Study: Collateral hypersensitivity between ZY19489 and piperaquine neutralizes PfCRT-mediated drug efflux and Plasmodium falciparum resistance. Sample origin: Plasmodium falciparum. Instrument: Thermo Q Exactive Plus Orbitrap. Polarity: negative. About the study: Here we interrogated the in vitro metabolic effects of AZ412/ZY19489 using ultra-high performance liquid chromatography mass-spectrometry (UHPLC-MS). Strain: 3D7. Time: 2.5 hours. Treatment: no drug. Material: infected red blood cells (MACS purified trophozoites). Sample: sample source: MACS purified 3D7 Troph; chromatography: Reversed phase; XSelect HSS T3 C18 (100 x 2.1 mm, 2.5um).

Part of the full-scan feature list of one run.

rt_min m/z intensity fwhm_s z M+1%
20.05 527.445 6.4e4 7 - -
20.05 403.245 5.6e4 2 - -
20.06 400.272 7.2e4 64 - -
20.06 339.238 5.5e4 3 - -
20.06 385.345 5.4e4 5 - -
20.07 283.240 3.0e5 6 1 20
20.07 319.217 2.4e5 6 - -
20.07 250.182 1.7e5 15 - -
20.07 279.234 1.3e5 14 - -
20.07 386.293 1.1e5 6 - -
20.07 422.257 1.0e5 15 - -
20.07 253.193 1.0e5 8 - -
20.07 321.214 8.3e4 4 - -
20.07 290.177 8.2e4 10 - -
20.08 408.277 3.1e5 7 1 23
20.08 362.235 2.1e5 6 - -
20.08 354.286 2.0e5 7 - -
20.08 398.212 1.1e5 6 - -
20.08 391.262 1.1e5 52 - -
20.08 309.256 6.7e4 7 - -
20.09 393.350 7.7e4 5 - -
20.09 405.291 7.1e4 5 - -
20.09 494.398 5.9e4 5 - -
20.10 492.891 4.5e5 4 1 11
20.10 484.377 4.2e5 5 1 25
20.10 489.215 3.5e5 6 1 29
20.10 527.435 2.8e5 4 1 34
20.10 250.146 2.5e5 9 - -
20.10 318.906 2.4e5 4 - -
20.10 470.398 1.8e5 7 - -
20.10 316.909 1.7e5 5 - -
20.10 400.291 1.7e5 11 - -
20.10 451.283 1.6e5 25 - -
20.10 490.367 1.4e5 5 - -
20.10 429.327 1.4e5 8 - -
20.10 293.144 1.3e5 5 - -
20.10 460.333 1.3e5 6 - -
20.10 393.272 1.2e5 8 - -
20.10 318.230 1.2e5 5 - -
20.10 476.878 1.1e5 4 - -
20.10 320.903 1.1e5 4 - -
20.10 350.283 9.0e4 6 - -
20.10 438.246 8.0e4 3 - -
20.10 439.242 7.5e4 2 - -
20.10 392.278 7.1e4 9 - -
20.10 472.884 6.8e4 2 - -
20.10 424.328 5.7e4 6 - -
20.10 440.359 5.6e4 5 - -
20.10 362.247 5.5e4 14 - -
20.10 256.237 5.4e4 21 - -
20.11 432.869 4.9e5 4 - -
20.11 425.340 4.7e5 6 1 25
20.11 464.852 3.6e5 5 - -
20.11 466.849 3.3e5 5 - -
20.11 441.299 3.2e5 8 1 22
20.11 333.196 1.8e5 5 - -
20.11 468.846 1.7e5 5 - -
20.11 462.855 1.4e5 5 - -
20.11 474.881 1.4e5 5 - -
20.11 434.866 1.2e5 4 - -
20.11 386.276 1.1e5 9 - -
20.11 406.262 8.2e4 40 - -
20.11 255.198 7.6e4 14 - -
20.11 410.304 7.6e4 14 - -
20.11 408.260 7.5e4 3 - -
20.11 635.551 7.5e4 3 - -
20.11 366.278 7.2e4 12 - -
20.11 542.456 6.7e4 10 - -
20.11 470.362 6.5e4 10 - -
20.11 426.300 6.5e4 25 - -
20.11 531.365 6.3e4 3 - -
20.11 437.267 6.0e4 36 - -
20.11 415.356 6.0e4 11 - -
20.12 334.181 1.5e5 6 - -
20.12 548.445 8.0e4 3 - -
20.12 486.429 6.4e4 5 - -
20.12 264.035 6.3e4 37 - -
20.12 375.267 5.6e4 8 - -
20.13 402.267 1.0e5 6 - -
20.13 364.262 6.3e4 7 - -
20.13 484.414 6.1e4 6 - -
20.14 404.282 4.1e5 6 1 24
20.14 515.333 2.4e5 5 1 24
20.14 514.337 1.1e5 5 - -
20.14 389.253 1.0e5 4 - -
20.14 346.242 9.7e4 5 - -
20.14 307.043 9.0e4 35 - -
20.14 344.225 8.8e4 18 - -
20.14 448.309 8.8e4 5 - -
20.14 416.303 7.1e4 7 - -
20.14 496.414 5.8e4 4 - -
20.15 347.235 3.7e5 6 1 24
20.15 301.206 3.1e5 5 1 20
20.15 265.182 2.8e5 5 - -
20.15 262.182 2.4e5 9 - -
20.15 477.354 2.3e5 6 - -
20.15 390.249 2.0e5 6 - -
20.15 455.315 1.8e5 47 1 25
20.15 413.267 1.5e5 20 - -
20.15 320.308 1.4e5 5 - -
20.15 314.271 1.2e5 16 - -
20.15 476.358 1.2e5 6 - -
20.15 380.330 1.1e5 5 - -
20.15 333.233 1.0e5 16 - -
20.15 355.270 9.1e4 6 - -
20.15 405.236 7.9e4 8 - -
20.15 294.172 7.8e4 16 - -
20.15 386.212 7.5e4 6 - -
20.15 254.250 7.2e4 3 - -
20.15 431.234 6.2e4 3 - -
20.15 424.292 5.3e4 3 - -
20.16 373.264 2.5e5 6 1 21
20.16 403.239 2.4e5 8 - -
20.16 407.330 1.0e5 14 - -
20.16 417.254 7.1e4 28 - -
20.17 304.170 1.8e5 5 - -
20.17 351.207 1.4e5 6 - -
20.17 480.419 1.3e5 5 - -
20.17 567.440 7.4e4 3 - -
20.17 498.292 7.3e4 3 - -
20.17 495.309 6.0e4 20 - -
20.17 410.348 5.9e4 4 - -
20.17 304.193 5.8e4 21 - -
20.18 279.209 4.4e5 8 1 18
20.18 345.241 1.8e5 9 - -
20.18 654.545 1.1e5 5 - -
20.18 375.251 1.0e5 8 - -
20.18 376.251 9.7e4 16 - -
20.18 317.141 7.0e4 3 - -
20.18 257.177 6.7e4 4 - -
20.18 331.233 6.6e4 8 - -
20.18 415.300 5.2e4 3 - -
20.18 440.359 9.4e4 6 - -
20.18 466.375 8.4e4 3 - -
20.18 276.198 8.0e4 5 - -
20.18 362.231 7.8e4 5 - -
20.18 491.315 6.7e4 43 - -
20.18 526.388 6.1e4 3 - -
20.18 468.354 6.1e4 3 - -
20.18 369.314 6.0e4 4 - -
20.18 384.296 5.7e4 8 - -
20.19 420.325 7.0e4 49 - -
20.19 430.283 5.5e4 8 - -
20.20 372.288 2.9e5 6 1 19
20.20 335.235 2.3e5 8 - -
20.20 616.546 1.3e5 8 1 44
20.20 331.217 1.2e5 5 - -
20.20 336.275 9.1e4 14 - -
20.20 425.260 7.2e4 9 - -
20.20 394.244 6.8e4 3 - -
20.21 288.219 3.3e5 6 1 14
20.21 439.356 3.2e5 8 - -
20.21 322.198 1.6e5 9 - -
20.21 351.303 1.6e5 5 - -
20.21 334.217 1.4e5 6 - -
20.21 431.293 1.3e5 7 - -
20.21 258.198 1.3e5 5 - -
20.21 450.307 1.2e5 17 - -
20.21 350.218 9.8e4 4 - -
20.21 455.424 9.6e4 11 - -
20.21 356.265 8.0e4 17 - -
20.21 447.289 8.0e4 59 - -
20.21 327.267 7.3e4 11 - -
20.21 341.319 6.8e4 10 - -
20.21 349.222 6.6e4 3 - -
20.21 432.278 5.9e4 4 - -
20.21 443.270 5.8e4 9 - -
20.21 349.288 5.8e4 11 - -
20.21 436.320 5.7e4 12 - -
20.21 432.302 5.7e4 9 - -
20.22 320.201 4.4e5 10 - -
20.22 264.198 4.4e5 10 1 20
20.22 439.275 2.2e5 6 1 28
20.22 571.168 1.1e5 4 - -
20.22 337.228 7.4e4 3 - -
20.22 360.220 6.6e4 50 - -
20.22 455.278 6.2e4 3 - -
20.22 372.277 5.6e4 10 - -
20.23 401.259 5.5e5 6 1 18
20.23 365.282 3.9e5 11 1 22
20.23 263.166 1.7e5 6 - -
20.23 308.201 7.6e4 4 - -
20.23 398.220 6.9e4 2 - -
20.23 511.377 6.6e4 13 - -
20.23 400.283 5.6e4 9 - -
20.24 326.199 3.2e5 6 1 20
20.24 266.177 2.4e5 13 - -
20.24 413.199 1.8e5 6 - -
20.24 537.429 7.9e4 5 - -
20.24 358.240 6.7e4 3 - -
20.25 479.387 3.4e5 8 1 27
20.25 433.347 2.6e5 11 1 25
20.25 265.193 1.1e5 5 - -
20.25 432.386 1.1e5 17 - -
20.25 368.201 1.1e5 5 - -
20.25 321.204 9.4e4 8 - -
20.25 352.265 7.1e4 3 - -
20.25 261.198 7.0e4 8 - -
20.25 398.235 6.1e4 2 - -
20.26 338.272 2.8e5 8 1 24
20.26 451.320 2.4e5 22 1 32
20.26 387.288 1.6e5 46 - -
20.26 373.236 1.5e5 8 - -
20.26 415.269 6.9e4 4 - -
20.26 346.217 6.7e4 3 - -
20.26 383.265 6.4e4 3 - -
20.26 346.252 6.3e4 3 - -
20.26 389.283 5.5e4 14 - -
20.27 294.209 2.9e5 6 1 19
20.27 361.251 2.2e5 7 1 27
20.27 313.215 2.0e5 9 - -
20.27 416.265 1.6e5 5 - -
20.27 294.245 8.8e4 3 - -
20.27 426.324 8.4e4 8 - -
20.27 323.272 7.1e4 11 - -
20.27 496.414 6.6e4 5 - -
20.27 408.260 6.5e4 3 - -
20.28 296.224 3.5e5 13 1 19
20.28 453.299 3.4e5 6 1 27
20.28 465.299 3.3e5 9 1 27
20.28 281.225 2.5e5 6 - -
20.28 448.309 2.5e5 5 1 28
20.28 329.282 1.8e5 13 - -
20.28 285.208 1.3e5 5 - -
20.28 367.214 7.4e4 3 - -
20.28 386.293 6.9e4 6 - -
20.28 370.345 6.4e4 4 - -
20.28 313.240 6.2e4 5 - -
20.29 430.367 4.1e5 5 1 24
20.29 445.322 1.4e5 8 - -
20.29 434.293 1.1e5 6 - -
20.29 349.192 1.0e5 7 - -
20.29 429.254 9.3e4 7 - -
20.29 556.472 7.4e4 7 - -
20.29 330.209 6.5e4 6 - -
20.29 421.250 6.4e4 7 - -
20.29 345.277 5.8e4 8 - -
20.29 315.186 5.6e4 3 - -
20.29 345.197 5.6e4 4 - -
20.30 464.304 5.0e5 6 1 31
20.30 431.342 3.3e5 12 - -
20.30 422.293 1.6e5 23 - -
20.30 378.267 1.2e5 9 - -
20.30 433.340 1.1e5 12 - -
20.30 440.259 8.8e4 16 - -
20.30 390.244 7.3e4 10 - -
20.30 306.185 6.5e4 3 - -
20.30 612.571 6.4e4 4 - -
20.30 487.320 6.1e4 6 - -
20.31 465.371 4.2e5 6 1 26
20.31 484.377 3.9e5 6 1 28
20.31 460.333 1.9e5 5 - -
20.31 332.201 1.4e5 5 - -
20.31 449.082 9.2e4 4 - -
20.31 508.414 8.8e4 6 - -
20.31 441.254 5.6e4 6 - -
20.32 388.228 1.1e5 9 - -
20.32 330.266 9.1e4 6 - -
20.32 470.362 5.3e4 5 - -
20.33 429.298 4.1e5 20 1 23
20.33 349.251 3.8e5 17 1 22
20.33 412.272 3.5e5 7 1 28
20.33 459.204 2.8e5 23 1 24
20.33 405.254 2.6e5 9 - -
20.33 380.293 2.0e5 6 - -
20.33 334.288 2.0e5 6 - -
20.33 405.278 2.0e5 28 1 32
20.33 390.267 1.2e5 9 - -
20.33 356.201 1.1e5 4 - -
20.33 484.450 9.0e4 7 - -
20.33 257.213 8.8e4 7 - -
20.33 407.251 8.7e4 7 - -
20.33 343.298 7.9e4 5 - -
20.33 359.272 7.8e4 6 - -
20.33 326.223 7.8e4 2 - -
20.33 432.345 7.5e4 7 - -
20.33 339.303 7.3e4 10 - -
20.33 385.228 7.2e4 27 - -
20.33 451.173 6.7e4 13 - -
20.33 469.403 6.6e4 8 - -
20.33 257.177 6.5e4 3 - -
20.33 475.235 5.9e4 5 - -
20.33 482.334 5.2e4 6 - -
20.34 408.277 4.1e5 7 1 25
20.34 449.176 1.9e5 25 - -
20.34 277.230 1.5e5 5 - -
20.34 407.282 9.7e4 5 - -
20.34 457.286 8.8e4 21 - -
20.34 424.393 6.5e4 11 - -
20.34 497.325 6.1e4 43 - -
20.34 403.262 5.5e4 12 - -
20.35 302.190 4.3e5 5 1 23
20.35 424.345 2.8e5 7 1 27
20.35 430.330 2.1e5 13 1 23
20.35 373.264 2.0e5 7 - -
20.35 446.293 8.9e4 6 - -
20.35 386.212 8.6e4 11 - -
20.35 426.243 8.4e4 9 - -
20.35 360.277 7.9e4 9 - -
20.35 447.337 7.2e4 6 - -
20.35 268.156 7.2e4 6 - -
20.35 533.434 7.0e4 3 - -
20.35 471.265 6.2e4 16 - -
20.35 470.333 6.1e4 9 - -
20.35 402.267 5.6e4 3 - -
20.35 443.306 5.3e4 3 - -
20.36 371.257 4.3e5 8 - -
20.36 526.461 2.9e5 13 - -
20.36 345.233 2.6e5 5 - -
20.36 309.256 2.3e5 5 - -
20.36 377.296 1.8e5 9 - -
20.36 255.209 1.6e5 10 - -
20.36 347.212 1.5e5 5 - -
20.36 347.230 9.4e4 4 - -
20.36 388.283 6.5e4 3 - -
20.36 509.325 6.4e4 6 - -
20.36 379.293 6.4e4 6 - -
20.36 534.393 6.0e4 5 - -
20.36 349.228 6.0e4 9 - -
20.36 346.204 5.8e4 6 - -
20.36 485.281 5.8e4 3 - -
20.37 537.429 2.2e5 5 1 33
20.37 383.330 1.0e5 5 - -
20.37 410.377 8.3e4 5 - -
20.37 308.201 7.4e4 5 - -
20.37 351.239 7.2e4 14 - -
20.38 376.234 5.4e5 5 - -
20.39 439.275 3.8e5 5 1 25
20.39 272.224 3.0e5 5 - -
20.39 416.278 2.6e5 5 - -
20.39 375.237 2.5e5 5 - -
20.39 461.305 1.7e5 8 1 35
20.39 509.361 1.6e5 27 - -
20.39 386.304 1.6e5 8 - -
20.39 485.234 1.5e5 5 - -
20.39 424.272 1.5e5 13 - -
20.39 341.282 1.4e5 11 - -
20.39 347.272 1.4e5 7 - -
20.39 624.498 1.1e5 4 - -
20.39 630.562 1.0e5 9 - -
20.39 417.254 9.7e4 9 - -
20.39 527.464 9.3e4 13 - -
20.39 396.325 7.4e4 5 - -
20.39 505.330 7.4e4 45 - -
20.39 300.239 7.1e4 17 - -
20.39 528.353 6.9e4 4 - -
20.39 348.196 6.4e4 5 - -
20.39 394.334 5.9e4 9 - -
20.39 356.282 5.9e4 3 - -
20.39 442.302 5.4e4 6 - -
20.40 334.240 5.0e5 8 1 22
20.40 568.508 3.6e5 11 1 34
20.40 443.387 2.1e5 12 1 28
20.40 305.177 1.9e5 5 - -
20.40 385.345 1.5e5 8 - -
20.40 529.349 1.4e5 6 - -
20.40 444.310 1.4e5 9 - -
20.40 384.233 1.0e5 8 - -
20.40 418.294 9.7e4 8 - -
20.40 580.435 9.0e4 8 - -
20.40 398.312 8.9e4 23 - -
20.40 277.182 8.6e4 8 - -
20.40 418.244 8.5e4 5 - -
20.40 417.291 8.4e4 9 - -
20.40 331.240 6.2e4 13 - -
20.40 419.270 5.2e4 20 - -
20.41 295.204 5.9e4 12 - -
20.42 619.439 1.0e5 3 - -
20.43 491.361 1.2e5 23 - -
20.43 410.304 9.5e4 7 - -
20.43 420.266 9.0e4 9 - -
20.43 457.292 8.1e4 6 - -
20.43 486.429 6.0e4 5 - -
20.43 387.324 5.9e4 8 - -
20.43 436.320 5.7e4 20 - -
20.44 267.209 4.8e5 8 1 18
20.44 346.261 4.3e5 6 1 18
20.44 398.256 1.9e5 11 - -
20.44 307.160 1.6e5 5 - -
20.44 416.303 1.6e5 6 - -
20.44 445.322 1.5e5 6 - -
20.44 370.273 1.3e5 5 - -
20.44 454.356 7.0e4 11 - -
20.44 399.361 5.7e4 7 - -
20.44 428.267 5.6e4 5 - -
20.44 359.293 5.4e4 6 - -
20.44 336.304 1.4e5 7 - -
20.44 398.276 1.0e5 22 - -
20.44 320.183 7.6e4 4 - -
20.45 353.319 4.3e5 5 1 23
20.45 262.182 4.1e5 5 1 20
20.45 392.246 3.1e5 6 1 24
20.45 466.367 2.7e5 5 1 29
20.45 457.330 1.8e5 8 - -
20.45 291.180 7.1e4 3 - -
20.45 452.304 5.3e4 8 - -
20.46 479.315 4.1e5 6 1 28
20.46 333.233 2.6e5 5 - -
20.46 452.388 1.7e5 11 1 27
20.46 408.260 1.4e5 5 - -
